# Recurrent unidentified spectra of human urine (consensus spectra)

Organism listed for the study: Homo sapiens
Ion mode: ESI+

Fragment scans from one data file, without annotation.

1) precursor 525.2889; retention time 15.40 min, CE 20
mz & I(rel) \\
525.289 & 100 \\
479.425 & 3 \\
243.827 & 3 \\
232.242 & 3 \\
325.261 & 3 \\
227.878 & 3 \\
70.913 & 3 \\
75.986 & 3 \\
164.901 & 2 \\
120.986 & 2 \\

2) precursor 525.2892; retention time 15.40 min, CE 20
mz & I(rel) \\
525.289 & 100 \\
108.010 & 3 \\
68.885 & 3 \\
196.976 & 3 \\
163.064 & 3 \\
300.199 & 3 \\
279.213 & 3 \\
149.076 & 2 \\
375.169 & 2 \\
72.886 & 1 \\

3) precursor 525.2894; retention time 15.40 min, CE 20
mz & I(rel) \\
525.289 & 100 \\
372.781 & 2 \\
83.981 & 2 \\
435.670 & 2 \\
276.133 & 2 \\
255.143 & 2 \\
192.100 & 2 \\
438.258 & 2 \\
247.739 & 2 \\
59.903 & 1 \\

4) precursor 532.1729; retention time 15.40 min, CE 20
mz & I(rel) \\
178.032 & 100 \\
532.174 & 71 \\
356.142 & 16 \\
103.039 & 9 \\
484.206 & 7 \\
472.107 & 5 \\
123.044 & 3 \\
296.074 & 3 \\

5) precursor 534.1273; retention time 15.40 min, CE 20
mz & I(rel) \\
261.112 & 100 \\
341.069 & 14 \\
285.112 & 4 \\
358.128 & 4 \\
425.237 & 3 \\

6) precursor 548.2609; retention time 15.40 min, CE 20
mz & I(rel) \\
548.261 & 100 \\
133.086 & 4 \\
170.092 & 4 \\
356.830 & 3 \\
196.910 & 3 \\
488.150 & 3 \\
89.060 & 3 \\
185.154 & 3 \\
132.172 & 2 \\
454.205 & 2 \\
250.717 & 2 \\
427.044 & 2 \\
103.040 & 2 \\
175.095 & 2 \\
266.021 & 2 \\
130.050 & 1 \\

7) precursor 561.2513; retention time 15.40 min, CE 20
mz & I(rel) \\
561.250 & 100 \\
483.406 & 7 \\
128.066 & 7 \\
521.721 & 7 \\
247.896 & 7 \\
366.365 & 7 \\
207.954 & 6 \\
547.421 & 6 \\
51.986 & 6 \\
100.868 & 6 \\
176.119 & 4 \\
72.948 & 4 \\
69.937 & 4 \\

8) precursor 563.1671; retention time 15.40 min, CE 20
mz & I(rel) \\
563.169 & 100 \\
387.138 & 65 \\
178.032 & 47 \\
532.128 & 9 \\
178.214 & 9 \\
271.315 & 7 \\
361.795 & 7 \\
544.330 & 7 \\
340.131 & 6 \\
53.943 & 6 \\
330.046 & 6 \\
108.937 & 6 \\
309.219 & 5 \\
186.137 & 4 \\

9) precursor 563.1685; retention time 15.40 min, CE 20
mz & I(rel) \\
563.170 & 100 \\
387.137 & 71 \\
178.032 & 54 \\
532.127 & 11 \\
209.074 & 7 \\
387.013 & 5 \\
259.140 & 5 \\
407.887 & 5 \\
134.069 & 5 \\
395.069 & 5 \\
533.619 & 5 \\
356.096 & 5 \\
327.114 & 5 \\
455.070 & 5 \\
377.060 & 5 \\
188.981 & 4 \\
60.947 & 4 \\
365.022 & 3 \\
85.004 & 3 \\
54.971 & 2 \\

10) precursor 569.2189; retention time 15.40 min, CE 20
mz & I(rel) \\
569.218 & 100 \\
324.221 & 2 \\
373.884 & 2 \\
404.898 & 2 \\
447.660 & 2 \\
540.381 & 2 \\
112.985 & 2 \\
128.987 & 1 \\
72.899 & 1 \\

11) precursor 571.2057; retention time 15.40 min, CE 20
mz & I(rel) \\
571.206 & 100 \\
462.915 & 6 \\
476.307 & 5 \\
532.509 & 5 \\
63.928 & 5 \\
180.007 & 5 \\
422.360 & 4 \\
561.103 & 4 \\
115.022 & 4 \\
316.289 & 4 \\
339.341 & 4 \\
75.087 & 4 \\
261.089 & 4 \\
123.990 & 4 \\
442.264 & 4 \\
198.766 & 4 \\
62.041 & 3 \\

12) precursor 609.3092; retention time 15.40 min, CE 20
mz & I(rel) \\
609.309 & 100 \\
178.229 & 11 \\
472.148 & 6 \\
140.017 & 5 \\
462.168 & 5 \\
458.407 & 5 \\
345.215 & 5 \\
209.821 & 5 \\
132.106 & 5 \\
146.826 & 4 \\

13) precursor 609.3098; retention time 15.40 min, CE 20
mz & I(rel) \\
609.309 & 100 \\
178.226 & 11 \\
283.197 & 6 \\
179.986 & 6 \\
523.986 & 6 \\
96.117 & 5 \\
526.799 & 5 \\
59.019 & 3 \\

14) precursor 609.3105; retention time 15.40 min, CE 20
mz & I(rel) \\
609.310 & 100 \\
178.225 & 13 \\
240.258 & 6 \\
367.266 & 6 \\
586.083 & 6 \\
65.924 & 6 \\
255.971 & 6 \\
249.277 & 5 \\
565.434 & 5 \\
371.731 & 5 \\
145.811 & 5 \\
141.827 & 4 \\
73.947 & 3 \\

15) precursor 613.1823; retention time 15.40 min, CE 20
mz & I(rel) \\
437.149 & 100 \\
415.091 & 16 \\
355.070 & 7 \\
255.055 & 4 \\
308.091 & 4 \\
189.033 & 4 \\

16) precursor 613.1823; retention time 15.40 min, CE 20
mz & I(rel) \\
437.149 & 100 \\
415.092 & 19 \\
178.227 & 12 \\
355.070 & 5 \\
299.081 & 4 \\
437.184 & 3 \\

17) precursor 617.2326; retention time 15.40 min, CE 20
mz & I(rel) \\
177.055 & 100 \\
265.155 & 26 \\
441.206 & 25 \\
441.190 & 24 \\
291.134 & 9 \\
617.237 & 9 \\
463.044 & 6 \\
503.417 & 6 \\
209.230 & 5 \\
398.309 & 5 \\
463.405 & 5 \\
413.060 & 5 \\
155.810 & 5 \\
540.801 & 5 \\
436.054 & 5 \\
315.206 & 5 \\
75.010 & 4 \\
81.875 & 3 \\

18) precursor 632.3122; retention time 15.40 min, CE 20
mz & I(rel) \\
632.311 & 100 \\
511.292 & 98 \\
180.102 & 23 \\
305.186 & 21 \\
507.228 & 18 \\
209.129 & 16 \\
340.134 & 12 \\
386.209 & 11 \\
501.308 & 8 \\
236.107 & 7 \\
301.261 & 7 \\
303.173 & 7 \\
333.364 & 7 \\
220.753 & 6 \\
247.219 & 6 \\
364.852 & 6 \\
66.930 & 6 \\
463.343 & 6 \\
165.867 & 6 \\
406.958 & 6 \\
628.030 & 5 \\
502.842 & 5 \\

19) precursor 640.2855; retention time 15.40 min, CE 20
mz & I(rel) \\
640.286 & 100 \\
464.254 & 8 \\
375.994 & 7 \\
457.549 & 6 \\
472.278 & 5 \\
541.672 & 5 \\
179.136 & 5 \\
333.254 & 5 \\
150.096 & 5 \\
148.088 & 5 \\
169.021 & 5 \\
328.159 & 5 \\
141.140 & 5 \\
288.732 & 5 \\
383.696 & 5 \\
508.108 & 4 \\
78.015 & 4 \\
195.247 & 4 \\

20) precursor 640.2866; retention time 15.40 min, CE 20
mz & I(rel) \\
640.287 & 100 \\
268.274 & 5 \\
573.500 & 5 \\
469.216 & 5 \\
319.827 & 5 \\
300.770 & 5 \\
451.121 & 5 \\
211.873 & 5 \\
492.335 & 5 \\
82.947 & 5 \\
206.177 & 5 \\
340.028 & 5 \\
635.122 & 5 \\
293.848 & 4 \\
356.116 & 4 \\
358.822 & 4 \\
164.970 & 4 \\
347.966 & 4 \\
64.903 & 3 \\

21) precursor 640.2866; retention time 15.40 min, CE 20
mz & I(rel) \\
640.287 & 100 \\
300.755 & 5 \\
67.084 & 5 \\
469.564 & 5 \\
449.478 & 5 \\
638.455 & 5 \\
448.745 & 5 \\
608.064 & 5 \\
397.223 & 5 \\
569.360 & 4 \\
490.850 & 4 \\
464.249 & 4 \\
168.868 & 4 \\
167.964 & 3 \\
469.900 & 3 \\
80.101 & 3 \\

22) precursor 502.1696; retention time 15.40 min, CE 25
mz & I(rel) \\
326.137 & 100 \\
280.074 & 5 \\
167.883 & 3 \\
311.311 & 3 \\

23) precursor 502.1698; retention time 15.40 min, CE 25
mz & I(rel) \\
326.137 & 100 \\

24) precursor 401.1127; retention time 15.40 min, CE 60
mz & I(rel) \\
225.080 & 100 \\
243.090 & 59 \\
56.965 & 51 \\
207.069 & 12 \\
261.101 & 8 \\
84.960 & 4 \\
119.086 & 4 \\
79.054 & 4 \\
105.070 & 4 \\
107.086 & 4 \\
91.054 & 4 \\
82.059 & 4 \\
228.767 & 4 \\
128.986 & 4 \\
218.905 & 4 \\
137.060 & 3 \\
134.997 & 3 \\
269.198 & 3 \\
301.206 & 3 \\
164.164 & 3 \\

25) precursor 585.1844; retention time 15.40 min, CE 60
mz & I(rel) \\
205.016 & 100 \\
249.042 & 76 \\
179.000 & 44 \\
116.964 & 37 \\
293.069 & 33 \\
160.990 & 26 \\
193.016 & 23 \\
219.031 & 18 \\
148.989 & 16 \\
337.095 & 15 \\
275.057 & 15 \\
263.057 & 13 \\
222.018 & 12 \\
425.147 & 12 \\
381.121 & 12 \\
130.979 & 9 \\
134.974 & 8 \\
231.032 & 8 \\
248.034 & 7 \\
192.008 & 7 \\
177.992 & 6 \\
307.084 & 6 \\

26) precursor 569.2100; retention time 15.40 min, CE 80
mz & I(rel) \\
56.965 & 100 \\
163.028 & 74 \\
119.002 & 57 \\
133.017 & 44 \\
189.043 & 25 \\
207.054 & 24 \\
100.991 & 24 \\
177.043 & 21 \\
145.017 & 18 \\
70.981 & 18 \\
137.012 & 18 \\
151.028 & 16 \\
233.070 & 12 \\
88.991 & 11 \\
181.038 & 8 \\
115.007 & 8 \\
161.012 & 7 \\
143.002 & 7 \\
221.070 & 6 \\
74.975 & 5 \\
159.033 & 4 \\
186.044 & 3 \\

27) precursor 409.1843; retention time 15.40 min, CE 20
mz & I(rel) \\
409.184 & 100 \\
233.116 & 2 \\

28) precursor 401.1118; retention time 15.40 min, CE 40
mz & I(rel) \\
243.090 & 100 \\
225.080 & 40 \\
261.101 & 24 \\
178.225 & 4 \\
207.070 & 4 \\
285.102 & 4 \\
266.106 & 3 \\

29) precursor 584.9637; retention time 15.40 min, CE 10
mz & I(rel) \\
584.963 & 100 \\
213.160 & 63 \\
185.165 & 30 \\
326.244 & 7 \\
214.163 & 6 \\
514.245 & 5 \\
514.583 & 4 \\
86.096 & 4 \\
349.246 & 4 \\
577.637 & 4 \\
571.236 & 4 \\
351.875 & 4 \\
478.848 & 4 \\
218.829 & 4 \\
162.893 & 3 \\
385.655 & 3 \\
559.991 & 3 \\
109.912 & 3 \\
144.970 & 3 \\

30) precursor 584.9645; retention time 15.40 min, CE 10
mz & I(rel) \\
584.964 & 100 \\
213.160 & 48 \\
185.165 & 25 \\
326.243 & 7 \\
214.163 & 6 \\
86.096 & 4 \\
397.462 & 4 \\
548.964 & 4 \\
446.750 & 4 \\
193.057 & 4 \\
138.087 & 4 \\
364.660 & 3 \\
499.286 & 3 \\
556.326 & 3 \\
370.776 & 3 \\
107.995 & 3 \\
90.019 & 3 \\
123.901 & 3 \\
129.138 & 3 \\
186.042 & 3 \\
525.217 & 3 \\
524.603 & 3 \\

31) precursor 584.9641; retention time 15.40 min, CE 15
mz & I(rel) \\
213.160 & 100 \\
185.165 & 63 \\
584.962 & 29 \\
86.097 & 22 \\
326.243 & 13 \\
514.580 & 8 \\
214.163 & 6 \\
492.333 & 5 \\
425.991 & 4 \\
514.246 & 4 \\
398.244 & 4 \\
409.063 & 4 \\
438.091 & 4 \\
559.286 & 4 \\
218.877 & 4 \\
534.444 & 4 \\
249.063 & 4 \\
290.812 & 4 \\
439.329 & 4 \\
270.195 & 4 \\
267.150 & 4 \\

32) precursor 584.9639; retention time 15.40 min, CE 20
mz & I(rel) \\
185.165 & 100 \\
213.160 & 80 \\
86.096 & 63 \\
199.181 & 12 \\
326.243 & 9 \\
186.168 & 9 \\
214.163 & 7 \\
227.176 & 7 \\
516.007 & 4 \\

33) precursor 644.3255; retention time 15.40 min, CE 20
mz & I(rel) \\
114.066 & 100 \\

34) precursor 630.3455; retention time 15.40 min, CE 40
mz & I(rel) \\
114.067 & 100 \\

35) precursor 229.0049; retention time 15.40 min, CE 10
mz & I(rel) \\
201.010 & 100 \\
229.005 & 53 \\
186.983 & 7 \\
158.988 & 4 \\
183.000 & 4 \\
178.227 & 3 \\

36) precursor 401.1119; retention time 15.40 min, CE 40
mz & I(rel) \\
243.090 & 100 \\
225.080 & 69 \\
261.101 & 18 \\
207.069 & 8 \\
137.059 & 7 \\
243.054 & 3 \\

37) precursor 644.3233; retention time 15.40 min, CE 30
mz & I(rel) \\
114.066 & 100 \\

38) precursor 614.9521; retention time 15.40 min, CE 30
mz & I(rel) \\
455.037 & 100 \\
534.994 & 12 \\
456.040 & 8 \\

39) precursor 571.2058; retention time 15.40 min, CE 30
mz & I(rel) \\
571.206 & 100 \\
513.200 & 22 \\
178.227 & 13 \\
469.175 & 9 \\
293.068 & 8 \\
249.042 & 8 \\
527.216 & 6 \\
381.121 & 6 \\
351.072 & 6 \\
337.095 & 6 \\
307.046 & 5 \\
205.017 & 4 \\
395.099 & 4 \\
462.518 & 4 \\
275.058 & 4 \\
362.966 & 4 \\
292.854 & 4 \\
502.331 & 4 \\
456.701 & 4 \\
220.745 & 4 \\
534.938 & 4 \\
226.890 & 4 \\

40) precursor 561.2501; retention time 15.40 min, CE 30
mz & I(rel) \\
561.250 & 100 \\
205.947 & 2 \\
275.954 & 2 \\
296.834 & 2 \\
472.306 & 2 \\
542.315 & 2 \\
146.829 & 2 \\
196.042 & 2 \\
485.924 & 2 \\
479.080 & 2 \\
310.031 & 2 \\
455.720 & 2 \\
237.995 & 2 \\
498.201 & 2 \\
65.091 & 2 \\
107.082 & 2 \\
117.840 & 1 \\
58.063 & 1 \\
153.995 & 1 \\
166.017 & 1 \\
69.919 & 1 \\

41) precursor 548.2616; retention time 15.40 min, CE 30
mz & I(rel) \\
548.261 & 100 \\
170.093 & 54 \\
178.227 & 12 \\
314.135 & 12 \\
486.260 & 6 \\
114.026 & 4 \\
428.161 & 4 \\
529.629 & 4 \\
80.996 & 4 \\
103.040 & 4 \\
126.102 & 4 \\
200.157 & 4 \\
216.903 & 4 \\
269.162 & 4 \\
55.910 & 4 \\
359.884 & 4 \\
297.370 & 4 \\
333.063 & 3 \\
62.915 & 2 \\
55.036 & 2 \\
90.989 & 2 \\

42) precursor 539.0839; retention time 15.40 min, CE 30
mz & I(rel) \\
283.094 & 100 \\
199.021 & 3 \\

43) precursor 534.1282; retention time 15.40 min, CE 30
mz & I(rel) \\
261.112 & 100 \\
137.060 & 13 \\
341.069 & 5 \\
151.075 & 4 \\
103.039 & 3 \\

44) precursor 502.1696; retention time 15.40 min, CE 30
mz & I(rel) \\
326.137 & 100 \\
178.228 & 4 \\

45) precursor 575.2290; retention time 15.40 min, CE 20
mz & I(rel) \\
575.229 & 100 \\
103.039 & 5 \\
555.224 & 1 \\
235.117 & 1 \\

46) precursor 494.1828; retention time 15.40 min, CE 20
mz & I(rel) \\
318.150 & 100 \\
494.183 & 8 \\

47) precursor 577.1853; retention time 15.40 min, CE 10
mz & I(rel) \\
577.185 & 100 \\
401.152 & 1 \\

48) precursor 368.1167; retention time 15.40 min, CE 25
mz & I(rel) \\
213.091 & 100 \\
76.076 & 6 \\

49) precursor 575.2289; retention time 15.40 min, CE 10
mz & I(rel) \\
575.229 & 100 \\
555.223 & 1 \\

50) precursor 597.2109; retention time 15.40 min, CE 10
mz & I(rel) \\
597.211 & 100 \\

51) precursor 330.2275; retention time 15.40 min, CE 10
mz & I(rel) \\
330.227 & 100 \\
265.903 & 1 \\

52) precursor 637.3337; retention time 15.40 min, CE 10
mz & I(rel) \\
637.333 & 100 \\

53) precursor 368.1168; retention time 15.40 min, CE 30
mz & I(rel) \\
213.091 & 100 \\
76.076 & 6 \\
192.102 & 3 \\

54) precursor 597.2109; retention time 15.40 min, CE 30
mz & I(rel) \\
597.211 & 100 \\

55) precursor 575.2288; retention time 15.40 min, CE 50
mz & I(rel) \\
517.223 & 100 \\
239.086 & 9 \\
575.228 & 9 \\
195.060 & 4 \\
518.227 & 4 \\
265.102 & 4 \\

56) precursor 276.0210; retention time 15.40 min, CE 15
mz & I(rel) \\
276.021 & 100 \\
252.896 & 1 \\
253.039 & 1 \\

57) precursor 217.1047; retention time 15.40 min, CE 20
mz & I(rel) \\
217.105 & 100 \\
217.042 & 2 \\

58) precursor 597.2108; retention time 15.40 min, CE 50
mz & I(rel) \\
275.047 & 100 \\
597.210 & 94 \\
323.108 & 69 \\
279.081 & 62 \\
367.134 & 41 \\
319.074 & 40 \\
499.212 & 37 \\
239.086 & 35 \\
473.197 & 34 \\
407.126 & 25 \\
249.032 & 25 \\
363.100 & 24 \\
231.021 & 23 \\
411.160 & 23 \\
195.060 & 19 \\
287.146 & 19 \\
243.120 & 17 \\
235.055 & 16 \\
283.112 & 14 \\
186.995 & 13 \\
253.102 & 12 \\
151.034 & 11 \\

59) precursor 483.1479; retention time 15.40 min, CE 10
mz & I(rel) \\
483.148 & 100 \\
307.116 & 83 \\

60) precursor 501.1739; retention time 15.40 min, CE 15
mz & I(rel) \\
325.141 & 100 \\
501.174 & 50 \\

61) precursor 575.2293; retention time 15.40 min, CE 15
mz & I(rel) \\
575.229 & 100 \\
103.039 & 1 \\
555.223 & 1 \\
178.227 & 1 \\
532.268 & 1 \\

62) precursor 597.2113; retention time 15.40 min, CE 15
mz & I(rel) \\
597.211 & 100 \\
331.154 & 1 \\

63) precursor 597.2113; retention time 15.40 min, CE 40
mz & I(rel) \\
597.211 & 100 \\
275.048 & 7 \\
323.108 & 5 \\
319.074 & 4 \\
279.082 & 3 \\
499.213 & 3 \\
367.135 & 2 \\
363.100 & 2 \\
239.086 & 2 \\
163.039 & 2 \\
451.152 & 2 \\
407.127 & 2 \\
473.197 & 1 \\
287.147 & 1 \\
257.135 & 1 \\
297.129 & 1 \\
253.102 & 1 \\
411.159 & 1 \\
